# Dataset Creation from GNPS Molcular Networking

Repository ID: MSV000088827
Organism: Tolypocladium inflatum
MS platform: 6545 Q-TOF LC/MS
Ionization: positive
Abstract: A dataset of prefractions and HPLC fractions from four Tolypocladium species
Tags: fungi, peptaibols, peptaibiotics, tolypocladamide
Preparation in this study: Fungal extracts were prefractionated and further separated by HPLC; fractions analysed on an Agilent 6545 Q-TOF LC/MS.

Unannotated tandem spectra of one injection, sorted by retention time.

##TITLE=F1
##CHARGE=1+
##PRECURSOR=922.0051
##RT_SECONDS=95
#m/z,relative abundance
677.976,2
807.821,16
818.722,3
851.714,13
887.607,2
922.008,100

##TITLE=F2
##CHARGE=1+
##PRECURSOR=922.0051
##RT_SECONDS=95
#m/z,relative abundance
215.967,12
228.912,26
250.912,19
321.923,13
565.961,16
677.965,56
678.972,14
789.999,41
790.994,10
922.005,100

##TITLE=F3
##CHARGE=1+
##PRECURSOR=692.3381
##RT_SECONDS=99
#m/z,relative abundance
421.098,7
673.858,6
692.341,100

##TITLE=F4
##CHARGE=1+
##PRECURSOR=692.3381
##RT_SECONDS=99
#m/z,relative abundance
89.060,14
293.131,14
614.351,2
636.319,3
674.340,6
675.328,3
676.330,3
692.335,100

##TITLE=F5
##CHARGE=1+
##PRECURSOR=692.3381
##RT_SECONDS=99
#m/z,relative abundance
358.207,6
610.996,2
692.339,100

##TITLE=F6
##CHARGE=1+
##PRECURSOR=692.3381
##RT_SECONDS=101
#m/z,relative abundance
103.040,4
583.063,8
679.416,14
692.334,100

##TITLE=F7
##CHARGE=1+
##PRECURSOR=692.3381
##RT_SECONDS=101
#m/z,relative abundance
99.079,9
103.036,11
147.046,17
198.912,14
375.150,12
593.289,13
614.338,17
627.279,6
676.340,20
692.338,100

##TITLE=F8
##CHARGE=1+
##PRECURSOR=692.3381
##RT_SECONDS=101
#m/z,relative abundance
173.055,66
271.116,60
344.265,39
360.162,15
439.901,23
602.270,12
603.268,100
613.337,48
674.320,22
675.339,11

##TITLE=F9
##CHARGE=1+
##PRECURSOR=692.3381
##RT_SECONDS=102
#m/z,relative abundance
692.229,13
692.338,100
692.522,1

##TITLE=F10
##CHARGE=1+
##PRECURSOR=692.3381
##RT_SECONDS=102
#m/z,relative abundance
141.049,8
271.112,8
548.741,12
674.326,7
674.392,2
692.338,100

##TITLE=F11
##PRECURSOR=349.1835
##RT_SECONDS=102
#m/z,relative abundance
185.130,8
202.078,2
207.102,8
265.158,6
290.175,8
332.895,15
337.131,11
349.183,100

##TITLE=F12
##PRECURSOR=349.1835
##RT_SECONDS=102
#m/z,relative abundance
105.067,5
105.452,17
119.035,59
123.004,100

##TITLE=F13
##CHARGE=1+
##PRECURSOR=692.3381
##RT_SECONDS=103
#m/z,relative abundance
309.189,18
613.343,19
614.349,18
646.765,22
692.338,100

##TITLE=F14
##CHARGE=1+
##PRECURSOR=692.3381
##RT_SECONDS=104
#m/z,relative abundance
271.113,42
479.241,12
674.344,45
692.342,100

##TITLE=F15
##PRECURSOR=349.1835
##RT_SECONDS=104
#m/z,relative abundance
69.070,19
212.848,9
214.917,8
255.028,9
258.192,17
275.836,11
288.210,10
312.878,9
314.907,8
349.181,100

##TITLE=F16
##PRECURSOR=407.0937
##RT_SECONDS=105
#m/z,relative abundance
131.066,9
136.062,7
235.112,32
272.965,29
315.019,30
319.038,30
407.092,100

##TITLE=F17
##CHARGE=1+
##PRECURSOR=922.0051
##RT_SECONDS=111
#m/z,relative abundance
229.920,2
341.934,14
789.983,22
905.398,6
922.008,100

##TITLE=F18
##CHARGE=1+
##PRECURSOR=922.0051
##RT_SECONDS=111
#m/z,relative abundance
238.957,11
543.958,22
565.955,13
566.964,9
677.977,80
679.995,8
697.970,10
789.986,100
790.942,12
922.004,92

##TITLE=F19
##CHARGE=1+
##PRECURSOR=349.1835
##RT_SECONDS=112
#m/z,relative abundance
87.976,39
225.164,35
257.150,39
271.199,65
287.159,14
288.095,11
319.106,24
349.185,100

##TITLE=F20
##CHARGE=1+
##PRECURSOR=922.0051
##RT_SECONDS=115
#m/z,relative abundance
120.081,13
229.919,7
498.916,6
673.632,11
677.976,1
689.773,4
922.003,100

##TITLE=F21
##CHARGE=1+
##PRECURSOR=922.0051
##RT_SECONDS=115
#m/z,relative abundance
321.925,37
345.097,31
453.939,34
565.959,34
650.686,25
677.972,53
678.963,23
789.987,67
790.987,28
922.006,100

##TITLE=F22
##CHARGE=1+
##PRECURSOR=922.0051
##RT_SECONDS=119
#m/z,relative abundance
95.010,12
237.933,4
543.757,5
565.732,5
653.266,4
677.975,3
695.978,8
763.737,2
790.979,4
922.009,100

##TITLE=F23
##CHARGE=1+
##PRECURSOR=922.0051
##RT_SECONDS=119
#m/z,relative abundance
177.985,40
248.918,25
319.931,34
321.927,36
451.970,40
543.961,69
677.979,76
789.978,100
790.989,46
922.006,95

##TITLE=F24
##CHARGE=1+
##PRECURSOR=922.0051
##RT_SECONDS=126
#m/z,relative abundance
279.979,18
875.712,3
922.010,100

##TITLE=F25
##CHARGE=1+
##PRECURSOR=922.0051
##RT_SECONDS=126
#m/z,relative abundance
167.935,11
238.953,21
319.931,31
425.950,20
458.937,28
565.962,20
650.128,13
677.976,19
789.986,36
922.006,100

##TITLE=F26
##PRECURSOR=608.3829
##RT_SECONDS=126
#m/z,relative abundance
89.058,100
133.085,48
161.116,26
184.073,47
433.930,20
499.172,33
504.311,20
591.349,31
592.358,26
608.379,36

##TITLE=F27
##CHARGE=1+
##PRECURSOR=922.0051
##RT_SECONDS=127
#m/z,relative abundance
299.929,19
922.003,100

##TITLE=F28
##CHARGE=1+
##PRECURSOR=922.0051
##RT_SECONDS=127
#m/z,relative abundance
658.969,7
670.924,17
790.171,6
821.561,4
922.010,100

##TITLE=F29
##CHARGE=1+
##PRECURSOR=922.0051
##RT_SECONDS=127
#m/z,relative abundance
155.984,15
239.959,27
299.931,14
319.929,18
321.929,26
330.961,13
459.987,13
789.985,32
790.980,26
922.009,100

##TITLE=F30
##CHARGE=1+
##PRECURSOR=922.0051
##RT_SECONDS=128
#m/z,relative abundance
250.908,7
295.940,10
564.947,4
607.973,8
788.198,4
877.552,6
922.010,100
